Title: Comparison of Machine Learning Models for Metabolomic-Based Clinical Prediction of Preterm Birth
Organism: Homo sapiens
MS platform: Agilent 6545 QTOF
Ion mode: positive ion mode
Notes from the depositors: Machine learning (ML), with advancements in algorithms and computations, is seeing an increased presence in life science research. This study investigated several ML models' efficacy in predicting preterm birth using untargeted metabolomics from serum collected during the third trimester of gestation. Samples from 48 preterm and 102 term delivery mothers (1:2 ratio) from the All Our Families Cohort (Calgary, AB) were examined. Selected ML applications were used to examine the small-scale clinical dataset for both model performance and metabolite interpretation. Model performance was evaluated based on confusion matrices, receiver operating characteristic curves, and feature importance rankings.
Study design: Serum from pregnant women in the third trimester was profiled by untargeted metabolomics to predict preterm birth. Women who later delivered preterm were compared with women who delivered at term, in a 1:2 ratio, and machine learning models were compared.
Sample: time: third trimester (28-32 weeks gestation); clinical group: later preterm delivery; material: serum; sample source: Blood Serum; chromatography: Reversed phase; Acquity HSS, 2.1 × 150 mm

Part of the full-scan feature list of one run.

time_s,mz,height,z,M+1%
758,124.964,2.7e2,-,-
758,350.211,9.8e2,-,-
759,184.889,2.7e2,-,-
759,245.879,5.8e2,-,-
760,536.611,7.0e2,-,-
760,269.207,4.3e2,-,-
761,188.978,3.0e2,-,-
762,537.614,3.5e2,-,-
764,461.271,3.5e2,-,-
764,274.273,2.7e2,-,-
765,296.294,3.3e2,-,-
766,260.931,2.7e2,-,-
767,145.985,4.0e2,-,-
767,184.888,2.9e2,-,-
769,447.902,2.9e2,-,-
770,260.932,2.8e2,-,-
770,552.634,7.2e2,-,-
771,396.904,2.6e2,-,-
771,115.965,3.3e2,-,-
772,101.071,3.2e2,-,-
773,388.210,3.8e2,-,-
773,469.387,8.3e2,-,-
773,328.918,2.4e2,-,-
774,514.445,4.6e2,-,-
774,521.418,4.2e2,-,-
775,115.964,2.7e2,-,-
776,584.486,4.3e2,-,-
776,582.206,4.3e2,-,-
777,559.130,4.0e2,-,-
777,175.954,3.5e2,-,-
777,354.192,4.8e2,-,-
777,398.218,3.5e2,-,-
778,513.351,9.7e2,-,-
778,537.411,6.1e2,-,-
778,441.296,4.3e2,-,-
778,464.892,4.2e2,-,-
778,675.376,3.4e2,-,-
778,535.333,3.3e2,-,-
778,274.273,3.3e2,-,-
778,605.375,3.1e2,-,-
778,583.392,1.2e3,1,29
778,140.068,1.0e3,-,-
778,586.502,6.1e2,-,-
778,449.140,5.7e2,-,-
778,559.393,4.6e2,-,-
778,447.902,3.9e2,-,-
778,366.138,2.9e2,-,-
778,607.390,1.4e3,1,31
778,437.192,1.3e3,1,26
778,515.368,5.9e2,-,-
778,489.354,5.7e2,-,-
778,517.128,3.6e2,-,-
778,881.754,2.9e2,-,-
778,184.888,2.7e2,-,-
779,269.207,3.2e2,-,-
779,541.383,3.0e2,-,-
779,313.166,3.3e2,-,-
779,396.905,4.3e2,-,-
780,294.938,7.4e2,-,-
780,362.925,3.1e2,-,-
780,379.915,4.6e2,-,-
780,422.180,2.9e2,-,-
781,430.912,4.7e2,-,-
783,338.340,3.4e2,-,-
783,514.445,5.0e2,-,-
784,429.404,5.4e2,-,-
784,145.985,3.3e2,-,-
784,126.967,3.8e2,-,-
785,114.956,3.4e2,-,-
785,91.504,3.3e2,-,-
786,157.083,4.1e2,-,-
786,489.354,2.6e2,-,-
787,881.754,3.2e2,-,-
787,277.921,3.0e2,-,-
787,513.351,6.9e2,-,-
787,260.931,4.1e2,-,-
787,140.068,1.0e3,-,-
787,535.395,4.5e2,-,-
787,586.502,4.2e2,-,-
788,441.295,3.5e2,-,-
788,274.273,3.5e2,-,-
788,407.169,6.5e2,-,-
788,607.390,5.0e2,-,-
789,341.177,5.2e2,-,-
789,384.202,2.6e2,-,-
789,339.181,1.3e3,-,-
789,328.918,3.5e2,-,-
790,118.086,3.4e2,-,-
790,274.273,3.1e2,-,-
790,388.210,5.1e2,-,-
790,494.564,3.2e2,-,-
791,311.928,4.4e2,-,-
791,461.272,2.9e2,-,-
792,708.510,2.9e2,-,-
794,311.928,3.5e2,-,-
794,101.071,3.2e2,-,-
795,328.918,2.5e2,-,-
796,157.083,3.4e2,-,-
800,116.952,3.1e2,-,-
801,366.138,3.0e2,-,-
801,101.071,3.3e2,-,-
801,175.954,3.0e2,-,-
802,269.208,4.2e2,-,-
804,117.959,2.6e2,-,-
804,187.983,3.1e2,-,-
804,87.936,2.9e2,-,-
806,306.893,3.4e2,-,-
806,145.985,5.1e2,-,-
809,125.972,3.3e2,-,-
810,464.892,3.9e2,-,-
811,87.936,3.8e2,-,-
813,311.928,2.6e2,-,-
813,116.972,2.5e2,-,-
813,365.135,1.4e3,-,-
813,157.083,4.1e2,-,-
814,260.932,3.0e2,-,-
814,101.071,3.0e2,-,-
817,447.902,3.0e2,-,-
818,379.915,3.5e2,-,-
818,244.885,3.3e2,-,-
820,57.934,2.9e2,-,-
821,311.927,2.9e2,-,-
821,90.976,3.5e2,-,-
821,464.892,2.8e2,-,-
822,70.991,3.4e2,-,-
823,388.210,3.5e2,-,-
823,57.934,3.3e2,-,-
824,101.071,3.2e2,-,-
825,379.916,2.9e2,-,-
825,70.991,3.9e2,-,-
825,323.884,2.9e2,-,-
826,113.947,3.0e2,-,-
827,125.972,3.6e2,-,-
828,122.097,4.8e2,-,-
828,298.346,2.5e2,-,-
829,75.945,3.5e2,-,-
831,285.912,2.6e2,-,-
831,57.934,3.1e2,-,-
832,70.991,3.8e2,-,-
834,105.953,1.1e3,-,-
834,617.473,3.2e2,-,-
835,260.931,2.7e2,-,-
835,124.964,2.6e2,-,-
836,102.954,3.2e2,-,-
836,113.947,3.1e2,-,-
837,86.941,2.9e2,-,-
837,57.934,3.5e2,-,-
839,633.148,5.3e2,1,64
839,298.346,2.6e2,-,-
839,495.567,2.2e2,-,-
839,447.902,3.8e2,-,-
840,366.138,3.1e2,-,-
840,238.907,2.6e2,-,-
842,260.932,2.5e2,-,-
844,116.972,5.0e2,-,-
844,617.473,3.6e2,-,-
844,323.883,2.5e2,-,-
844,388.210,4.9e2,-,-
844,461.272,3.8e2,-,-
845,519.400,5.7e2,-,-
845,426.249,4.9e2,-,-
845,86.941,3.0e2,-,-
845,382.224,5.3e2,-,-
845,450.211,2.9e2,-,-
845,341.197,4.6e2,-,-
845,447.902,3.1e2,-,-
846,379.916,3.6e2,-,-
846,708.511,2.5e2,-,-
846,91.009,3.0e2,-,-
847,412.319,5.5e2,-,-
847,252.973,3.7e2,-,-
849,102.954,3.6e2,-,-
850,379.915,3.2e2,-,-
850,238.907,2.5e2,-,-
851,144.963,2.8e2,-,-
851,285.910,2.9e2,-,-
851,447.902,2.7e2,-,-
852,418.327,3.6e2,-,-
852,441.403,3.3e2,-,-
852,75.945,4.0e2,-,-
853,91.009,3.0e2,-,-
853,337.103,4.5e2,-,-
854,90.976,4.4e2,-,-
854,101.071,3.1e2,-,-
854,494.564,6.0e2,-,-
854,298.346,3.2e2,-,-
855,113.947,3.9e2,-,-
855,64.015,3.4e2,-,-
855,91.008,2.9e2,-,-
856,366.138,2.8e2,-,-
856,323.884,3.8e2,-,-
857,306.894,4.6e2,-,-
857,157.083,3.3e2,-,-
857,238.907,3.1e2,-,-
859,523.599,5.2e2,-,-
860,70.991,5.2e2,-,-
862,252.972,2.8e2,-,-
862,100.112,3.0e2,-,-
863,269.208,4.6e2,-,-
863,86.941,3.3e2,-,-
